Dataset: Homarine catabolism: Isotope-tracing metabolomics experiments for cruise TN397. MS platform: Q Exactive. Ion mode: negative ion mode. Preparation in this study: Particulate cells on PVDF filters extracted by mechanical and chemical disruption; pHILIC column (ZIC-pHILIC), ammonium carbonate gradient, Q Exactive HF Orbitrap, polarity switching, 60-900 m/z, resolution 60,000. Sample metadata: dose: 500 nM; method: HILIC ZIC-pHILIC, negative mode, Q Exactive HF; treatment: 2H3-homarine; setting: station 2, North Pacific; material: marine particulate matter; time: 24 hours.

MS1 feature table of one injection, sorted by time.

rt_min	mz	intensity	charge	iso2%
2.41	176.057	6.7e4	-	-
2.41	281.124	5.3e4	-	-
2.41	151.050	5.1e4	-	-
2.41	123.030	4.6e4	-	-
2.41	134.054	4.6e4	-	-
2.43	154.998	1.1e5	-	-
2.44	238.127	4.4e4	-	-
2.46	133.991	1.2e5	-	-
2.49	99.055	5.7e4	-	-
2.50	117.091	8.7e4	-	-
2.50	222.970	4.6e4	-	-
2.52	196.910	6.1e4	-	-
2.54	115.039	3.8e5	-	-
2.54	129.030	5.8e4	-	-
2.55	95.975	8.9e4	-	-
2.55	215.009	5.3e4	-	-
2.57	126.952	6.3e4	-	-
2.57	96.984	4.6e4	-	-
2.58	61.036	1.1e5	-	-
2.58	82.960	7.6e4	-	-
2.58	61.027	6.8e4	-	-
2.60	131.035	4.9e5	-	-
2.60	111.055	4.8e5	-	-
2.60	114.935	1.4e5	-	-
2.60	157.011	6.0e4	-	-
2.60	133.086	4.3e4	-	-
2.61	213.089	7.6e4	-	-
2.61	93.019	6.1e4	-	-
2.61	74.991	4.3e4	-	-
2.66	196.910	5.3e4	-	-
2.67	61.004	8.2e4	-	-
2.67	154.061	5.5e4	-	-
2.67	200.057	5.0e4	-	-
2.70	117.019	1.2e5	-	-
2.70	169.051	8.0e4	-	-
2.70	189.089	7.9e4	-	-
2.70	215.105	5.7e4	-	-
2.70	108.032	5.7e4	-	-
2.70	136.947	4.7e4	-	-
2.70	187.098	4.4e4	-	-
